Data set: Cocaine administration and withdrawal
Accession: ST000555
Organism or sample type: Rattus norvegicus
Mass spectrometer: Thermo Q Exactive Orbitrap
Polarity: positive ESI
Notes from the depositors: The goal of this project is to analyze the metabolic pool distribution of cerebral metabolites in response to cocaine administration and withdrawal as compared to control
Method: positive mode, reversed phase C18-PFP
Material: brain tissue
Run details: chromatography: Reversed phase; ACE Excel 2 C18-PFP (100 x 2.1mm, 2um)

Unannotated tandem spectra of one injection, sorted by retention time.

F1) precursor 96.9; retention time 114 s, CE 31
mz,intensity
55.2,21
65.0,2
67.3,18
68.1,4
69.1,85
79.1,100
79.8,2
82.2,2
97.0,9

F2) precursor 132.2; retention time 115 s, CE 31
mz,intensity
86.1,100

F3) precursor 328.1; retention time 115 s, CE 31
mz,intensity
310.3,100

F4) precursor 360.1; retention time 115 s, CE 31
mz,intensity
124.1,4
180.1,5
198.1,100

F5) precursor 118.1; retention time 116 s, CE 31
mz,intensity
72.1,100
100.1,3

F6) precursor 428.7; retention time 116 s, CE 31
mz,intensity
347.6,100

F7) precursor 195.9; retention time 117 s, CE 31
mz,intensity
70.1,13
89.1,40
107.1,5
133.1,39
134.1,3
138.2,3
150.1,7
151.1,12
154.1,3
163.9,100
167.1,3
177.0,23
178.1,9
179.2,3

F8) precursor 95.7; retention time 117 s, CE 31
mz,intensity
67.1,100
68.1,40
69.2,6
78.1,13
81.0,22

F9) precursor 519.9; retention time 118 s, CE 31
mz,intensity
154.2,3
196.1,100
358.0,28

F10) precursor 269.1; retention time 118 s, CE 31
mz,intensity
206.1,14
223.1,29
252.0,100
253.1,2

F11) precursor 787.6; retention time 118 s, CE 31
mz,intensity
462.7,14
519.2,37
520.1,100
577.3,15
578.3,12
594.1,27
623.9,25
652.7,20
680.1,11
691.1,12
722.3,25
740.0,16
741.8,12
743.5,20
746.5,11
749.2,20
753.3,15
768.2,18
769.2,18
770.2,23
773.8,14
776.3,12

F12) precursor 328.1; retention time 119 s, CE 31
mz,intensity
310.1,100

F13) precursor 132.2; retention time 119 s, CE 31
mz,intensity
86.2,100

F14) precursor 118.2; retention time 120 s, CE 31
mz,intensity
72.1,100
100.1,3

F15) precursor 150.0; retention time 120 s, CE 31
mz,intensity
104.1,3
121.0,30
122.2,4
131.2,6
132.3,17
133.0,100

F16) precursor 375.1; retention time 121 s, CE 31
mz,intensity
340.1,71
357.2,25
358.0,100

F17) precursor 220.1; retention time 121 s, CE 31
mz,intensity
72.2,2
90.1,41
116.1,5
174.2,4
184.1,27
202.1,100
203.2,3

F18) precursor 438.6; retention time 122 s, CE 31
mz,intensity
196.1,21
209.1,28
223.1,14
276.0,29
344.9,10
348.1,11
373.3,11
376.1,24
379.3,27
380.2,10
395.2,11
400.9,17
406.5,12
408.6,13
409.5,9
410.3,33
415.8,13
419.9,100
421.2,76
424.3,22
428.8,13
430.7,18

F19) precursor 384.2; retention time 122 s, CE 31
mz,intensity
252.1,100
253.1,5

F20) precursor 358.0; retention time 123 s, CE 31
mz,intensity
154.1,3
196.1,100
340.1,27

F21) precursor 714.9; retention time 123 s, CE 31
mz,intensity
356.1,3
357.4,7
358.1,100
520.0,4
645.9,3
682.4,3
695.2,3
697.4,2
699.8,3
701.9,2

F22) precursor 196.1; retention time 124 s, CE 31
mz,intensity
137.1,44
154.1,100
164.0,10
179.1,6

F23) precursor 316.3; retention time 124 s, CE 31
mz,intensity
159.1,4
176.2,11
184.2,3
216.1,100
217.1,7
260.1,4

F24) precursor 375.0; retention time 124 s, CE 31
mz,intensity
184.2,5
190.0,3
202.1,3
220.1,2
223.3,3
243.0,2
244.0,2
302.1,3
312.3,3
316.1,8
329.2,2
330.1,2
340.1,55
342.6,3
345.1,2
347.3,2
355.3,3
356.1,13
357.1,30
358.1,100
365.9,3

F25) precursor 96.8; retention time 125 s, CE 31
mz,intensity
55.1,43
67.1,6
68.3,8
69.2,70
79.1,100
97.2,11

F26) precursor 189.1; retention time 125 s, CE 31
mz,intensity
132.1,21
143.1,100
171.0,56

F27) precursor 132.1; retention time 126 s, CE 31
mz,intensity
86.3,100

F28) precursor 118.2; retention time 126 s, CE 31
mz,intensity
72.1,100
99.9,3

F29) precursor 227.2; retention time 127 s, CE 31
mz,intensity
100.1,6
209.1,100
210.1,4

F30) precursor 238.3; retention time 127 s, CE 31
mz,intensity
206.4,4
207.1,7
208.2,3
211.1,2
214.2,9
215.2,100
216.2,3
223.2,11
224.1,30
225.2,11
226.0,12
228.4,9
229.6,91
231.0,11
